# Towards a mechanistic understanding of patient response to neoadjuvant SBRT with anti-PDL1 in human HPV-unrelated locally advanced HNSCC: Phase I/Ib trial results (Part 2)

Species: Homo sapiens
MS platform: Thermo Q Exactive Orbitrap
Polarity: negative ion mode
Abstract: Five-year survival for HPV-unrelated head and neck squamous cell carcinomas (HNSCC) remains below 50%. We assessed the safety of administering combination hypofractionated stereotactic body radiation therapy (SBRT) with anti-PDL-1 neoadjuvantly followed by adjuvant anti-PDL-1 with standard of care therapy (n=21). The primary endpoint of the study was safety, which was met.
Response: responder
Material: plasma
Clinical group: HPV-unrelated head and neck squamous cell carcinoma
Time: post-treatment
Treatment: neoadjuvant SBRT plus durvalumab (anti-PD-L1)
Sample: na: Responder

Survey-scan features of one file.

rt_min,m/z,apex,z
4.22,402.995,3.0e4,-
4.22,184.985,1.6e4,-
4.22,194.056,1.3e4,-
4.22,255.866,1.3e4,-
4.22,323.028,1.0e4,-
4.22,113.925,9.5e3,-
4.22,209.067,8.8e3,-
4.22,342.798,7.3e3,-
4.23,160.934,7.3e3,-
4.28,256.865,3.5e4,-
4.28,198.953,2.5e4,-
4.28,174.946,2.4e4,-
4.28,96.976,2.2e4,-
4.28,136.897,1.5e4,-
4.28,252.865,1.4e4,-
4.28,258.868,1.3e4,-
4.28,217.853,1.1e4,-
4.28,192.853,9.7e3,-
4.28,198.856,8.2e3,-
4.28,308.857,7.3e3,-
4.28,214.851,6.8e3,-
4.28,110.071,6.5e3,-
4.28,166.890,6.3e3,-
4.28,221.067,5.6e3,-
4.29,254.865,2.1e4,-
4.29,250.867,1.9e4,-
4.29,154.974,7.8e3,-
4.29,147.019,7.3e3,-
4.29,268.860,5.7e3,-
4.29,156.943,5.2e3,-
4.30,132.922,5.4e4,-
4.30,338.988,2.1e4,-
4.30,214.949,1.4e4,-
4.30,294.831,1.2e4,-
4.30,269.861,1.1e4,-
4.30,131.045,9.2e3,-
4.30,266.862,9.1e3,-
4.30,227.936,7.9e3,-
4.30,197.957,7.5e3,-
4.30,163.889,6.7e3,-
4.30,274.863,5.9e3,-
4.30,323.028,8.1e3,-
4.30,96.983,6.4e3,-
4.30,168.077,5.7e3,-
4.32,336.795,6.8e3,-
4.32,145.061,5.7e3,-
4.32,227.201,4.8e3,-
4.33,166.025,7.1e3,-
4.34,111.038,4.9e3,-
4.34,106.003,5.8e3,-
4.34,611.144,5.4e3,-
4.35,117.003,6.6e3,-
4.36,92.963,1.3e4,-
4.36,153.041,5.7e3,-
4.36,114.988,5.2e3,-
4.36,313.053,5.1e3,-
4.37,96.976,1.8e4,-
4.37,294.940,4.7e3,-
4.38,135.066,5.6e3,-
4.39,262.819,5.5e3,-
4.39,253.866,1.9e4,-
4.39,196.894,6.2e3,-
4.39,161.082,5.5e3,-
4.39,125.927,5.5e3,-
4.39,184.949,5.4e3,-
4.40,272.861,1.6e4,-
4.40,270.860,1.2e4,-
4.40,131.045,8.2e3,-
4.40,271.861,7.0e3,-
4.40,165.077,6.7e3,-
4.40,294.993,5.9e3,-
4.40,155.107,5.9e3,-
4.40,194.939,5.9e3,-
4.40,98.970,5.7e3,-
4.40,164.082,5.0e3,-
4.40,173.056,4.8e3,-
4.40,92.013,4.7e3,-
4.42,115.002,7.6e3,-
4.42,143.898,6.2e3,-
4.44,79.016,5.1e3,-
4.46,121.014,5.3e3,-
4.47,141.923,4.7e3,-
4.47,147.019,4.3e3,-
4.48,141.019,5.6e3,-
4.48,92.013,5.4e3,-
4.48,115.002,5.2e3,-
4.48,93.019,4.5e3,-
4.48,125.928,4.0e3,-
4.49,163.025,7.2e3,-
4.50,96.976,2.2e4,-
4.50,129.018,1.3e4,-
4.50,88.039,6.2e3,-
4.50,113.925,5.5e3,-
4.50,200.858,5.1e3,-
4.50,146.922,4.5e3,-
4.50,168.989,4.4e3,-
4.51,110.974,1.8e4,-
4.51,172.917,6.9e3,-
4.51,173.056,6.9e3,-
4.51,113.059,6.7e3,-
